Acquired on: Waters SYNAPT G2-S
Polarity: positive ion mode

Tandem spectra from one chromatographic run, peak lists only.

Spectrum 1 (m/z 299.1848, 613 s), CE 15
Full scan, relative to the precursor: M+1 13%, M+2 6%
strong (>30%): 275.160 299.187
medium (5-30%): 145.840 163.076 187.017 189.010 197.040 223.147 260.053 283.049

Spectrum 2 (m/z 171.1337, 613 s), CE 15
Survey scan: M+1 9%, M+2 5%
strong (>30%): 101.133 113.960 128.053 130.073 171.136
medium (5-30%): 72.038 90.896 131.079 133.059 143.004

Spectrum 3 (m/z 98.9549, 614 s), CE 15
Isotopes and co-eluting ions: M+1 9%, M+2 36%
strong (>30%): 58.705

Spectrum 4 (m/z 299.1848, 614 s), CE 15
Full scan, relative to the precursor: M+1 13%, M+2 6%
strong (>30%): 126.869 145.096 167.080 172.085 185.027 198.182 220.867 282.057 285.184 299.183

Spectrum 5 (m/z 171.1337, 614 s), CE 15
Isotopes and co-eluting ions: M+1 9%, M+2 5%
strong (>30%): 111.973 113.960 127.044 128.054 131.055 132.072 155.043 155.078 155.083 158.067

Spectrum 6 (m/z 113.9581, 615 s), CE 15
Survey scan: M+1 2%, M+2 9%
strong (>30%): 83.955 93.854 107.970

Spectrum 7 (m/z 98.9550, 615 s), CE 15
strong (>30%): 61.863 77.033

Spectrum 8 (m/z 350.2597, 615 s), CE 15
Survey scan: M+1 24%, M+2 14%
strong (>30%): 60.024 61.022 87.056 115.053 115.088 116.052 143.085 171.117 211.988 335.209

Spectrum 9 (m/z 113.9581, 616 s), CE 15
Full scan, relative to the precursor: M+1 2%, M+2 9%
strong (>30%): 55.682 59.468

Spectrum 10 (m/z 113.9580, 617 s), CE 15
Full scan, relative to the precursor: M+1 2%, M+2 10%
strong (>30%): 51.077 52.680 64.851 71.509 96.541 102.900

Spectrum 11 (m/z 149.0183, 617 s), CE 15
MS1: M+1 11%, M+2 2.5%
strong (>30%): 78.034 90.963 93.027 120.905
medium (5-30%): 108.014 134.006

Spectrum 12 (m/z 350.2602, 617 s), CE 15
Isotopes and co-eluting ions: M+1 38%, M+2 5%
strong (>30%): 87.055 115.089
medium (5-30%): 115.051 137.975 143.081 171.115 200.838 221.983 278.118 311.174

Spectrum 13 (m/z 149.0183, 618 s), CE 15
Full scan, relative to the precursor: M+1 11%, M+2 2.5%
strong (>30%): 93.027 121.022 149.018
medium (5-30%): 65.032
weak (<5%): 106.031 122.024

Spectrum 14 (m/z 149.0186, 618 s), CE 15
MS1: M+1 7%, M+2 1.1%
strong (>30%): 80.011 93.025 121.021 121.025 149.018
medium (5-30%): 59.032 79.997 122.054 124.916 125.836

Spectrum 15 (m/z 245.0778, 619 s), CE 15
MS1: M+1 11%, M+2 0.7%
strong (>30%): 81.066 128.055 132.088 143.830 146.110 168.085 183.210 205.152 213.049 243.209

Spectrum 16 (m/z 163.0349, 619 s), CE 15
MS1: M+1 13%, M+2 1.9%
strong (>30%): 77.033 84.953 92.017 92.021 105.028 123.109 135.038 163.034
medium (5-30%): 52.935 134.027

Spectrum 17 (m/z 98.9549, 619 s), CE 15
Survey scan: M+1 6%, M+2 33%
strong (>30%): 93.355

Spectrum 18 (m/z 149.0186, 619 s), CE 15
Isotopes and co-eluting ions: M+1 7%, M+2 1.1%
strong (>30%): 121.023 149.019
medium (5-30%): 65.032 93.026 107.064

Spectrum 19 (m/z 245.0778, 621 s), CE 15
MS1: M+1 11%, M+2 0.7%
strong (>30%): 109.961 117.062 133.908 138.085 144.052 171.081 196.951 203.060 211.975 228.072

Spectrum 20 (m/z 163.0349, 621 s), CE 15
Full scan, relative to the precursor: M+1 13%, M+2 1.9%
strong (>30%): 150.097 163.036
medium (5-30%): 115.049 119.041 120.996 125.966 133.007 135.036 149.038

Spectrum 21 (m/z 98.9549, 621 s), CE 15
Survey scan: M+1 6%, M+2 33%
strong (>30%): 78.427

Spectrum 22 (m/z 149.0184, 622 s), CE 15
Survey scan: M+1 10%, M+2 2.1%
strong (>30%): 55.943 66.034 66.997 67.931 80.948 113.956 126.018 127.054 141.185 149.018

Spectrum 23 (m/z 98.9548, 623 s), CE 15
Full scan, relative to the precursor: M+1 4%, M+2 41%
strong (>30%): 66.959 80.968

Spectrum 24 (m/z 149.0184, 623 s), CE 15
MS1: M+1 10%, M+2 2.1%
strong (>30%): 95.080 112.128 115.049 149.020
medium (5-30%): 66.026 94.059 110.031 121.021

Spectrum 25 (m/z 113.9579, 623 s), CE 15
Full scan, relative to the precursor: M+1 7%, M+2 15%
strong (>30%): 97.962

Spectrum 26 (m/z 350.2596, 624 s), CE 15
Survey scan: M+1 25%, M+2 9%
strong (>30%): 87.056 115.049 115.053 115.089 143.085 171.116 244.157 306.917 338.785
medium (5-30%): 105.029

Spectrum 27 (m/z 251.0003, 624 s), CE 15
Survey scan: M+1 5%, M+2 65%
strong (>30%): 98.978
medium (5-30%): 91.048 111.024 125.016 132.082 149.130 194.955 195.075 208.086 209.081

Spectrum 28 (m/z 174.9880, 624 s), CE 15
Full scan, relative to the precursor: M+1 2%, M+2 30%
strong (>30%): 98.977 105.063 115.047 133.927 137.038 138.037 147.077 149.016 152.059 158.067

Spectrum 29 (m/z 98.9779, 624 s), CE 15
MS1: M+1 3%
strong (>30%): 73.342 86.418

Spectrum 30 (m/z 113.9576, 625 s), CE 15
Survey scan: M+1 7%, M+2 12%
strong (>30%): 62.764

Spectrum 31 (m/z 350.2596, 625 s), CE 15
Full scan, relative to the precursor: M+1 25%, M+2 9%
strong (>30%): 87.054 115.051 115.090 116.054 116.086 171.116
medium (5-30%): 143.080 185.093 235.147 290.038

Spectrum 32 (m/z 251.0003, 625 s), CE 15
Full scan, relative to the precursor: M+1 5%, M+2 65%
strong (>30%): 98.977
medium (5-30%): 117.051 123.113 134.100 149.092 152.060 178.078 192.978 235.166 238.098

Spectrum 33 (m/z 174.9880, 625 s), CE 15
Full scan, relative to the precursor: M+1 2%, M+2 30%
strong (>30%): 61.002 137.036 152.057 154.997
medium (5-30%): 96.930 102.959 118.989 131.081 138.037 161.091

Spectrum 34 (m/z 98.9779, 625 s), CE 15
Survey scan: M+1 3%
strong (>30%): 53.180 53.289 80.966 81.971

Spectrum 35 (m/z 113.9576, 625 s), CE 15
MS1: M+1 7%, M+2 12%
strong (>30%): 89.032 104.949

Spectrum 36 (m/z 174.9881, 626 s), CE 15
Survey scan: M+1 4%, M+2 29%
strong (>30%): 98.978 99.060 130.097 134.882 144.074 149.019 150.987 167.003
medium (5-30%): 61.933 137.037

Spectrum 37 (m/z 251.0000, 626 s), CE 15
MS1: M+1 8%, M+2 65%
strong (>30%): 98.978
medium (5-30%): 80.966 107.078 128.059 158.181 164.059 165.064 178.072 188.902 198.098

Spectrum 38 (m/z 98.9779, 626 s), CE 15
strong (>30%): 98.977 98.981

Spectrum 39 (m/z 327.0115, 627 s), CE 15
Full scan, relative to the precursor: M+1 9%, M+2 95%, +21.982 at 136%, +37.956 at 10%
strong (>30%): 98.978
medium (5-30%): 80.967
weak (<5%): 100.981 174.988 227.988 281.228

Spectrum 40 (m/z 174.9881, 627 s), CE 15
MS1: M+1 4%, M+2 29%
strong (>30%): 65.032 135.055 137.054 138.036
medium (5-30%): 51.016 93.026 122.081 133.928 137.041 163.047

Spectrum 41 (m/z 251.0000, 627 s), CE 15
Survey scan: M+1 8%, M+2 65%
strong (>30%): 98.979 119.081
medium (5-30%): 80.966 91.048 107.960 111.038 135.110 152.063 194.955 201.162

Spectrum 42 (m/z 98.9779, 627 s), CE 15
strong (>30%): 80.968

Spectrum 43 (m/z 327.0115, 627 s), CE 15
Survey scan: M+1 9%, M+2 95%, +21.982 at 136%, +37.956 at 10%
strong (>30%): 98.978
medium (5-30%): 80.967
weak (<5%): 78.976 100.982 167.967 172.858 174.985 202.870 244.118

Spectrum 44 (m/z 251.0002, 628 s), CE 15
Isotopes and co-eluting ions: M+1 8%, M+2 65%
strong (>30%): 98.977 194.958
medium (5-30%): 90.895 93.064 118.058 128.056 143.082 165.062 208.071 208.920

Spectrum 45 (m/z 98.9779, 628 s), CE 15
strong (>30%): 98.976

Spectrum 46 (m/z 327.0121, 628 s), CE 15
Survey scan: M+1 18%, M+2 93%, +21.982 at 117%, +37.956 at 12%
strong (>30%): 98.978
medium (5-30%): 80.967
weak (<5%): 99.057 99.105 100.981 172.856 174.862 174.990 176.983 252.996

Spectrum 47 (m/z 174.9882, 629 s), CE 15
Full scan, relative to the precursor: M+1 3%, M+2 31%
strong (>30%): 56.959 91.048 129.064 133.057 135.076 136.924 141.061 142.073 159.050 161.080

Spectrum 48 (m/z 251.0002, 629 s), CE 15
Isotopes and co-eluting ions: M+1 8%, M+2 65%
strong (>30%): 98.977 132.899 196.055
medium (5-30%): 107.083 121.095 136.056 151.069 189.051 210.122 213.884

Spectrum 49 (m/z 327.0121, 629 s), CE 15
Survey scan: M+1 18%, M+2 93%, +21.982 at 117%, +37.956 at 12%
strong (>30%): 98.978
medium (5-30%): 80.967 147.041
weak (<5%): 82.983 128.870 130.057 149.058 174.988 212.104 268.091

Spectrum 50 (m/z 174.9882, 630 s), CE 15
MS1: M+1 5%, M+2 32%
strong (>30%): 93.867 116.052 134.892 137.037
medium (5-30%): 131.079 136.167 157.044 161.091

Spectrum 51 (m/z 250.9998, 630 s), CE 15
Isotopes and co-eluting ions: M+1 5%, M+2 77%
strong (>30%): 196.057
medium (5-30%): 98.977 145.096 150.050 165.062 178.047 194.954 197.061 203.082 224.090

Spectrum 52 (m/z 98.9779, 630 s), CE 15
strong (>30%): 98.979

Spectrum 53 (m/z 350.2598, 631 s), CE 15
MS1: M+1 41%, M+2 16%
strong (>30%): 87.056 115.089 137.092 143.082 313.015 332.285
medium (5-30%): 88.057 115.052 171.115 350.263

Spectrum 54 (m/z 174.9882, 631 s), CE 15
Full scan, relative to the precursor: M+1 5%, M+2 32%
strong (>30%): 107.080 131.078 137.037 155.855
medium (5-30%): 98.981 119.031 132.056 133.093 146.062

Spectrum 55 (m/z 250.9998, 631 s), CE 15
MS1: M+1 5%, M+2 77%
strong (>30%): 150.051 196.058
medium (5-30%): 98.978 99.066 122.054 178.047 197.062 224.089
weak (<5%): 104.046 207.087

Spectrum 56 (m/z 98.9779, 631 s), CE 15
strong (>30%): 54.631 98.975

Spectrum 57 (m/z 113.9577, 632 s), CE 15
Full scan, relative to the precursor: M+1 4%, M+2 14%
strong (>30%): 72.931 96.076

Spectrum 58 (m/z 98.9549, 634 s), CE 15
strong (>30%): 65.757

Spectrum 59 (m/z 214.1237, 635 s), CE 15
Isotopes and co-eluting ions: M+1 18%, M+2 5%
strong (>30%): 101.994 166.073
medium (5-30%): 110.099 139.903 141.062 153.063 154.045 181.075 209.986 211.923

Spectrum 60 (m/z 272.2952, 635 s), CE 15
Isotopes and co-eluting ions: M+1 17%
strong (>30%): 94.063
medium (5-30%): 123.078 131.081 133.041 137.090 147.924 189.956 213.162 272.291 272.298

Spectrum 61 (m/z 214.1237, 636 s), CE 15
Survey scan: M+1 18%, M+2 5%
strong (>30%): 101.995
medium (5-30%): 103.988 104.992 105.065 107.078 130.061 155.082 171.117 173.091 185.088

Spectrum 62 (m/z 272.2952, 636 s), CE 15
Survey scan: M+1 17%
strong (>30%): 193.046 227.182 272.299
medium (5-30%): 81.063 91.047 160.881 163.053 173.091 181.060 225.074

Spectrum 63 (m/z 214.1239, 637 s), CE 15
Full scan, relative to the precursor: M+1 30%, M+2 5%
strong (>30%): 68.963 101.995 115.046 141.063 147.039 149.944 160.082 173.111 189.922 194.784

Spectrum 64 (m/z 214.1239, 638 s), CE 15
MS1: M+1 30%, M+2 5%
strong (>30%): 101.998 113.053 119.081 129.064 149.131 159.108 173.101 187.105 196.027 199.143

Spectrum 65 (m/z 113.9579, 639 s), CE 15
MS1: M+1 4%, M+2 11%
strong (>30%): 113.961

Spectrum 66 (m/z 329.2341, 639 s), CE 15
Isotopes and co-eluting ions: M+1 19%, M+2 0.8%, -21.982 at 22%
strong (>30%): 329.233
medium (5-30%): 153.041
weak (<5%): 168.816 215.118 227.955 232.078 250.821 275.912 291.152 326.919

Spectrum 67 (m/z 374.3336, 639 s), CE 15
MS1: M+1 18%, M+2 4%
strong (>30%): 255.232 374.338
medium (5-30%): 119.066 119.079 179.032 180.028 195.027 237.076 255.063 256.235

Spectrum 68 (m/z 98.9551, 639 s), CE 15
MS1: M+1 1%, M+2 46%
strong (>30%): 77.252

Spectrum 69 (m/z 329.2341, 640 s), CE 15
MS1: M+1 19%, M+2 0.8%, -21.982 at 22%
strong (>30%): 329.233
medium (5-30%): 156.884
weak (<5%): 98.977 159.039 172.862 213.049 250.855 255.173 307.983 316.144

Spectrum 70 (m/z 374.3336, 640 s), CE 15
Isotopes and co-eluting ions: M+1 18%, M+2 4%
strong (>30%): 179.031 255.231
medium (5-30%): 75.020 118.992 121.008 195.024 196.030 256.235 374.329 374.336

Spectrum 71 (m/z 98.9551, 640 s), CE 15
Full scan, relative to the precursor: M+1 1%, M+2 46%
strong (>30%): 50.951

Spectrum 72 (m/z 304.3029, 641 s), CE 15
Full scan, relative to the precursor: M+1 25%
strong (>30%): 212.235 304.303
medium (5-30%): 91.047 92.052 146.002 160.086 183.011 208.019 244.017 261.317

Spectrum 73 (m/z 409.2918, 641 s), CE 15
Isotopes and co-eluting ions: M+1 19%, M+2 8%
strong (>30%): 268.262 409.291
medium (5-30%): 96.073 143.084 237.906 256.092 280.037 332.266 338.088 369.159

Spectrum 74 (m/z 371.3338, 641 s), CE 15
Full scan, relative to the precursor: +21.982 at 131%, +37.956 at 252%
strong (>30%): 268.264 269.268
medium (5-30%): 179.031 195.026 255.232
weak (<5%): 197.039 221.078 233.062 237.074 239.093

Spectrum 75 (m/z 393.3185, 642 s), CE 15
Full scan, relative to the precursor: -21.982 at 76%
strong (>30%): 268.260 290.246 335.307 336.308 393.318
medium (5-30%): 126.047 268.267 269.265 337.988 355.186

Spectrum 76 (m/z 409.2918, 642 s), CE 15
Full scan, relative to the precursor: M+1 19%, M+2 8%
strong (>30%): 409.293
medium (5-30%): 96.075 109.969 236.812 237.889 268.265 300.013 309.101 351.281
weak (<5%): 268.795

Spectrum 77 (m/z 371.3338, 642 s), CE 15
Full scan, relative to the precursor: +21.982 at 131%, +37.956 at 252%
strong (>30%): 268.264
medium (5-30%): 179.032 195.027 255.231 269.266 305.101
weak (<5%): 121.008 203.102 255.065 339.163

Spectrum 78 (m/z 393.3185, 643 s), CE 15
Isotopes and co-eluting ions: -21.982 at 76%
strong (>30%): 268.264 335.309 336.312 393.318
medium (5-30%): 124.982 179.030 238.865 241.072 290.247 335.301

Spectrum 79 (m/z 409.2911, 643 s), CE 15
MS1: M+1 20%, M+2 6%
strong (>30%): 268.263 409.295
medium (5-30%): 108.928 153.044 182.784 189.890 328.188 351.279 398.993 399.084

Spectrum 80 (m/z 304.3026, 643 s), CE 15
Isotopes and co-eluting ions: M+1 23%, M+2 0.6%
strong (>30%): 123.001 212.234 304.298 304.306
medium (5-30%): 91.046 178.871 220.123 222.870 234.783 238.069

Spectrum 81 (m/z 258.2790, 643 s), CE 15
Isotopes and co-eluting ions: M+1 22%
strong (>30%): 141.065 142.071 163.109 258.279
medium (5-30%): 159.110 162.032 172.097 177.097 213.075 239.081

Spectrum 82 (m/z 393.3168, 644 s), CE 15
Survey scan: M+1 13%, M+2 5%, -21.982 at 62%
strong (>30%): 79.049 157.980 268.266 290.245 335.310 336.312 337.312 382.237 393.312
medium (5-30%): 338.005

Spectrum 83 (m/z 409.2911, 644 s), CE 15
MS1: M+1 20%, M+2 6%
strong (>30%): 348.152 351.281 409.288
medium (5-30%): 147.075 149.989 161.961 256.813 268.270 342.085 379.802

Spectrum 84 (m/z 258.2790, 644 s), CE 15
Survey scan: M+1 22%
strong (>30%): 140.047 144.093 156.085 179.031 189.065 193.103 199.107 213.123 217.882 258.277

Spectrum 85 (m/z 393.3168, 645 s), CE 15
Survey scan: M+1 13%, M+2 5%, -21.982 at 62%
strong (>30%): 128.891 169.043 227.053 237.078 244.150 311.166 335.309 350.989 355.221 393.319

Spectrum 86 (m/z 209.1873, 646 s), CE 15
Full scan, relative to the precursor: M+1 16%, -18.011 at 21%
strong (>30%): 95.080 96.929 107.078 123.110 135.112 149.128 152.053 165.066 168.072 209.190

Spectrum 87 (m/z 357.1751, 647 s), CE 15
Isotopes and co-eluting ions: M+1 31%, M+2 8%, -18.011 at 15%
strong (>30%): 113.036 128.053 179.029 214.913 219.066 220.989 221.075 275.782 313.019 323.209

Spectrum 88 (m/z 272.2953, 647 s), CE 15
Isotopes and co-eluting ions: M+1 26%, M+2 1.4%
strong (>30%): 119.994 128.867 141.063 143.067 147.074 184.049 196.018 240.179 255.173 272.295

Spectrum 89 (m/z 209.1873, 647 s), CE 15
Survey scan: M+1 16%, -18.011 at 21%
strong (>30%): 95.078 121.093 125.090 147.112 149.129 152.056 156.875 166.060 191.174 209.186

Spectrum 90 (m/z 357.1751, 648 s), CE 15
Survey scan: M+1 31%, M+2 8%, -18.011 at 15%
strong (>30%): 87.039 118.994 126.999 133.099 170.060 197.074 203.141 221.043 222.093 286.868

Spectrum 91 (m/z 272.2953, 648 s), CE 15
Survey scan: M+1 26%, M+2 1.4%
strong (>30%): 117.067 150.025 158.093 186.130 195.061 196.117 200.040 229.071 231.208 272.298

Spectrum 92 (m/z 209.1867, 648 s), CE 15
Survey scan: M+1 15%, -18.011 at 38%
strong (>30%): 79.063 90.891 91.062 93.062 127.001 135.111 136.114 152.054 199.136 205.842

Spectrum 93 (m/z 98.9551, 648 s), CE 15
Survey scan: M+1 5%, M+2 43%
strong (>30%): 74.230 82.786

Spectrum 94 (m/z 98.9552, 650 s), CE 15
strong (>30%): 51.067 68.986 81.018 82.009 83.867 88.093 89.976 89.994 92.971 95.958

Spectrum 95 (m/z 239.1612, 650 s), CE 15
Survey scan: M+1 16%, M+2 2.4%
strong (>30%): 81.955 165.068 178.076 179.961 180.117 184.031 206.064 223.108 226.075 227.115

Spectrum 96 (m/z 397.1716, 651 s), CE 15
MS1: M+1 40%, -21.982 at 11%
strong (>30%): 160.987 179.028 244.021 315.156 329.129 358.285 370.922 381.299 382.305 397.171

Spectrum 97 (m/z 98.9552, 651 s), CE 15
strong (>30%): 86.235

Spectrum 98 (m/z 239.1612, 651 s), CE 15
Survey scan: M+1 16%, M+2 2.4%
strong (>30%): 109.023 120.013 122.066 153.065 181.064 185.921 196.971 209.036 224.201 225.150

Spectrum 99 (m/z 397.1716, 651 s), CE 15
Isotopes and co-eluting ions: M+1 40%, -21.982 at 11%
strong (>30%): 119.993 121.005 179.031 180.030 221.075 281.253 308.200 340.230 382.305 397.166

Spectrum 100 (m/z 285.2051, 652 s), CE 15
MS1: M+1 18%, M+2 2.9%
strong (>30%): 285.204
medium (5-30%): 149.881 150.045 154.981 164.145 170.089 172.894 179.031 184.030 233.085

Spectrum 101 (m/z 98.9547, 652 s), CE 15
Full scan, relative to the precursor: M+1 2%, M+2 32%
strong (>30%): 80.940

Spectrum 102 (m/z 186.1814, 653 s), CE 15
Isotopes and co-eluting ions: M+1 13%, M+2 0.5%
strong (>30%): 76.017 90.127 91.049 105.064 114.998 116.100 118.993 127.002 143.079 159.075

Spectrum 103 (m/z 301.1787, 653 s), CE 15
strong (>30%): 67.931 77.033 94.022 156.890 171.111 173.099 175.075 227.182 242.006 286.221

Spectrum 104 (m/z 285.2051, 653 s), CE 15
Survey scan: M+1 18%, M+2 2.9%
strong (>30%): 285.206
medium (5-30%): 81.064 156.075 213.032 241.063 241.072
weak (<5%): 134.988 175.076 181.099 228.149

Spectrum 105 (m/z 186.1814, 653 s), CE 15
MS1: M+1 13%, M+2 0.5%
strong (>30%): 105.064 119.029 120.989 134.092 146.101 149.037 152.065 156.061 171.098 186.181

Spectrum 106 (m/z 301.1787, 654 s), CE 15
strong (>30%): 121.061 122.981 145.060 145.094 212.236 233.149 251.167 256.173 269.218 301.180

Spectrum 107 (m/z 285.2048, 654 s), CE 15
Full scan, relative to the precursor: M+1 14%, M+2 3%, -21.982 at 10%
strong (>30%): 285.205
medium (5-30%): 52.975 74.959 150.915 178.864 214.040 228.069 237.036 241.052 241.065

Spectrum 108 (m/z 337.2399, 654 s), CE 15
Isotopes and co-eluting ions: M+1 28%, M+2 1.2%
strong (>30%): 337.238
medium (5-30%): 199.106 203.106 225.019 226.065 262.118 314.921 322.820 323.221 326.917

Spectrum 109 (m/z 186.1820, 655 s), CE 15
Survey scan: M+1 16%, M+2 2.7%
strong (>30%): 119.081 126.024 128.059 145.082 153.064 159.077 159.117 186.184
medium (5-30%): 105.060 174.102

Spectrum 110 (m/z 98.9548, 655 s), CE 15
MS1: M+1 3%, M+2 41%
strong (>30%): 87.129

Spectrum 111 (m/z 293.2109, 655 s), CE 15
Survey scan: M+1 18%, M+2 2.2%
strong (>30%): 95.078 133.045 149.040 183.098 249.122 265.013 293.210
medium (5-30%): 143.078 192.093 218.102

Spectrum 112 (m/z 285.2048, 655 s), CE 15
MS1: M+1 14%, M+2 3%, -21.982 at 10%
strong (>30%): 267.087 285.205
medium (5-30%): 91.048 157.060 157.084 170.090 195.025 197.043 227.197 241.070

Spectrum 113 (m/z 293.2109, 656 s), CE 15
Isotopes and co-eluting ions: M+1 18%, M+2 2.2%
strong (>30%): 89.945 293.210
medium (5-30%): 110.969 117.067 134.986 164.143 168.069 220.123 265.021 281.798

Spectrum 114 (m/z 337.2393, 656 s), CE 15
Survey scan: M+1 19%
strong (>30%): 337.240
medium (5-30%): 123.865 124.064 127.033 186.919 206.062 215.759 225.022 260.879 261.088

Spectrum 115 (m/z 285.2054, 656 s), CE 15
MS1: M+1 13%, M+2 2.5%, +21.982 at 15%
strong (>30%): 178.078 184.031 198.044 213.036 214.037 215.887 237.043 241.066 285.201 285.207

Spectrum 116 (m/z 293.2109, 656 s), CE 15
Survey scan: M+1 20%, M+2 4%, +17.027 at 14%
strong (>30%): 133.047 133.084 133.113 151.020 195.028 196.064 196.090 198.061 246.104 293.211

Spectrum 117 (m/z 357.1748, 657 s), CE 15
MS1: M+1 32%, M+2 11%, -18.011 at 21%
strong (>30%): 116.955 117.953 132.078 160.985 165.103 179.028 180.033 195.025 196.974 200.001

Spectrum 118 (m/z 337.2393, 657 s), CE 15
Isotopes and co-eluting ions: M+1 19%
strong (>30%): 337.239
medium (5-30%): 173.983
weak (<5%): 91.046 152.052 168.993 214.963 227.003 299.202 305.121 322.186
